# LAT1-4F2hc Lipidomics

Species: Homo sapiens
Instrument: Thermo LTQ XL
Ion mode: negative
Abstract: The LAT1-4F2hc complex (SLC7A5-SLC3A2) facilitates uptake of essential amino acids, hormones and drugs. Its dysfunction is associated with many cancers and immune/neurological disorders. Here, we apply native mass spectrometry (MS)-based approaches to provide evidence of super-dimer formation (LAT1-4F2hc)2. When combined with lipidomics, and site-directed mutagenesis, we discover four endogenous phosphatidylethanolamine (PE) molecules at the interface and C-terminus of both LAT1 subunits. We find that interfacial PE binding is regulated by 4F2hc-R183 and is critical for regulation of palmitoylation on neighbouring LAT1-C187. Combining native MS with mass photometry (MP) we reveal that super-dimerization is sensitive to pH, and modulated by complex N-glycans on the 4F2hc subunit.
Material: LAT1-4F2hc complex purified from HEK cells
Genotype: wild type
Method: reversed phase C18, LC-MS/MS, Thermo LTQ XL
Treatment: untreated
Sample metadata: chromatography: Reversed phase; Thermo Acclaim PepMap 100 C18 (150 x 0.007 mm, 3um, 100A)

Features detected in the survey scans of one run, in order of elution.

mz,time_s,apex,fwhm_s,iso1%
1162.672,634,2.5e5,98,65
1166.498,634,2.3e5,98,39
970.878,634,1.3e5,43,142
1235.129,634,1.3e5,107,-
1126.470,634,1.2e5,158,41
1276.698,634,1.1e5,79,-
1456.815,634,1.0e5,51,189
1195.475,634,6.9e4,53,-
1238.166,634,6.0e4,88,-
1841.297,634,5.9e4,141,153
1360.233,634,5.3e4,79,-
1237.217,643,8.2e5,125,27
982.869,643,2.5e5,61,133
1198.603,643,2.3e5,116,-
1131.076,643,2.3e5,116,55
1199.477,643,1.6e5,126,-
1242.466,643,1.4e5,149,-
1132.037,643,1.3e5,116,-
545.267,643,1.1e5,88,-
1163.510,643,1.0e5,53,-
1161.725,643,1.0e5,98,61
1199.658,643,9.8e4,114,-
1274.389,643,9.0e4,72,-
1319.280,643,8.4e4,99,-
1132.950,643,8.4e4,114,48
1236.224,643,8.3e4,90,-
1274.440,643,8.0e4,116,38
509.291,643,7.8e4,79,-
1823.310,643,7.8e4,123,-
1167.358,643,7.7e4,115,103
1159.725,643,7.4e4,131,-
1239.574,643,6.4e4,140,-
1197.608,643,6.2e4,98,-
1277.831,643,5.7e4,79,-
1199.551,653,3.7e7,132,-
1202.550,653,7.3e6,140,33
1162.625,653,9.2e5,132,-
1238.267,653,7.4e5,125,-
1197.505,653,3.4e5,132,-
1275.534,653,1.7e5,99,-
1278.830,653,1.6e5,106,-
1279.926,653,1.1e5,106,-
1239.415,653,7.6e4,131,-
1163.466,653,7.4e4,131,-
1282.185,653,7.0e4,106,-
1095.388,653,6.5e4,97,-
1164.440,653,5.8e4,73,-
1318.129,653,5.7e4,107,-
1314.452,653,5.6e4,53,-
1165.490,662,6.4e5,132,-
1161.675,662,6.2e5,123,-
1239.312,662,5.5e5,123,12
1130.118,662,3.5e5,90,-
1237.167,662,2.8e5,125,-
1196.511,662,2.2e5,123,-
1201.649,662,2.1e5,166,69
1197.463,662,2.1e5,99,-
622.273,662,1.9e5,125,66
1277.787,662,1.7e5,90,-
1203.608,662,1.6e5,141,100
1131.990,662,1.4e5,106,-
1277.726,662,1.4e5,106,-
1163.493,662,1.3e5,115,-
1129.293,662,1.3e5,132,-
1199.446,662,1.2e5,122,52
1281.082,662,1.1e5,90,-
1164.658,662,1.1e5,45,32
1125.564,662,1.1e5,90,-
1275.480,662,1.1e5,90,-
1166.401,662,9.8e4,90,-
1125.519,662,8.3e4,63,105
1281.024,662,7.9e4,114,-
1164.679,662,7.9e4,132,-
1833.797,662,7.8e4,124,93
1158.825,662,7.7e4,98,55
1200.688,662,6.7e4,82,103
1063.240,662,5.7e4,74,-
1159.686,662,5.6e4,81,-
1812.818,662,5.6e4,99,-
1362.774,662,5.5e4,55,-
1064.072,662,5.5e4,82,-
1164.537,671,7.4e5,140,-
1131.121,671,4.0e5,132,-
1276.632,671,2.1e5,90,-
627.287,671,2.0e5,98,62
1131.029,671,1.6e5,99,-
1129.153,671,1.2e5,82,-
1096.415,671,1.2e5,106,-
1098.120,671,9.6e4,107,-
1793.832,671,9.1e4,106,-
1277.676,671,8.5e4,114,-
1160.637,671,8.0e4,107,-
1280.045,671,7.8e4,82,-
1158.778,671,7.8e4,90,-
1238.365,671,7.4e4,46,-
1099.038,671,7.3e4,115,-
1361.512,671,6.9e4,98,-
1128.383,671,6.8e4,140,-
623.273,671,6.7e4,107,72
1278.990,671,6.5e4,98,-
1315.660,671,6.4e4,74,-
1233.932,671,6.0e4,72,-
1325.621,671,5.7e4,90,65
1240.462,671,5.7e4,79,-
1195.516,671,5.6e4,99,-
1163.624,680,1.9e6,88,-
1240.362,680,3.9e5,114,-
1279.983,680,1.6e5,99,-
1162.536,680,1.3e5,82,-
1278.881,680,1.3e5,99,-
1095.450,680,1.2e5,106,-
1237.272,680,1.0e5,123,-
1130.070,680,9.4e4,80,-
1244.570,680,8.9e4,149,89
1098.204,680,8.5e4,114,-
1320.498,680,7.6e4,64,-
1099.078,680,7.6e4,106,-
1278.936,680,7.3e4,74,-
1063.987,680,7.0e4,73,59
1281.144,680,7.0e4,74,52
1097.202,680,6.6e4,73,-
1319.113,680,6.3e4,90,-
1063.154,680,6.2e4,90,-
1797.328,680,6.0e4,115,118
1124.613,680,5.5e4,56,91
1163.580,689,4.2e7,132,55
1198.503,689,1.0e6,115,44
1129.202,689,9.0e5,115,15
1130.161,689,8.2e5,115,-
1204.550,689,5.1e5,149,-
1128.287,689,4.4e5,123,-
1161.623,689,3.9e5,106,-
1129.248,689,3.8e5,123,-
1238.317,689,3.1e5,98,-
1160.676,689,2.6e5,88,-
1096.368,689,2.4e5,106,-
1164.485,689,2.4e5,106,-
1239.369,689,2.4e5,90,-
1097.244,689,2.1e5,98,-
1166.444,689,2.0e5,140,-
1097.286,689,1.8e5,106,-
1098.162,689,1.5e5,106,-
1166.542,689,1.4e5,149,67
1094.625,689,1.1e5,98,-
1165.441,689,9.6e4,106,-
1094.587,689,8.9e4,88,-
1064.113,689,7.3e4,98,-
1242.520,689,7.1e4,106,-
1199.426,689,6.5e4,90,-
1774.843,689,6.5e4,90,183
1767.841,689,6.3e4,88,186
1240.513,689,6.1e4,98,66
1827.300,689,5.8e4,124,-
1124.658,689,5.6e4,74,-
1066.665,689,5.4e4,46,-
1813.317,689,5.3e4,90,-
1062.278,689,5.3e4,73,68
1202.604,699,3.4e5,107,-
1128.244,699,3.1e5,98,-
1240.417,699,1.8e5,98,120
1095.500,699,1.4e5,98,-
1241.468,699,1.2e5,98,-
1785.832,699,1.2e5,88,139
1094.537,699,1.1e5,106,63
485.063,699,9.6e4,123,-
1196.414,699,9.2e4,107,77
1793.329,699,8.8e4,71,85
1096.322,699,8.3e4,131,60
1093.623,699,8.0e4,61,-
1093.710,699,7.0e4,53,-
1065.784,699,6.9e4,107,-
1844.791,699,6.9e4,106,80
1063.110,699,6.3e4,62,-
1163.450,699,5.9e4,79,-
1127.378,708,2.8e5,107,-
1127.335,708,2.1e5,115,112
1805.822,708,1.3e5,106,41
1202.698,708,1.1e5,124,46
898.854,708,1.1e5,105,-
852.948,708,1.0e5,96,-
1680.862,708,9.9e4,105,-
1163.477,708,9.7e4,42,-
1756.852,708,8.1e4,62,140
1236.061,708,7.9e4,61,-
1806.321,708,7.9e4,116,-
1788.338,708,7.7e4,115,-
1794.832,708,7.0e4,106,-
852.319,708,6.6e4,61,-
1199.638,708,6.5e4,79,-
1163.425,708,5.7e4,71,-
1798.322,708,5.6e4,107,-
1198.459,708,5.5e4,174,-
1814.810,708,5.3e4,98,158
1277.561,716,1.2e6,115,60
1162.578,716,1.1e6,88,-
1037.498,716,7.0e5,174,54
1200.644,716,1.4e5,141,-
1787.835,716,1.4e5,98,-
1293.525,716,1.2e5,124,67
1126.431,716,8.8e4,70,109
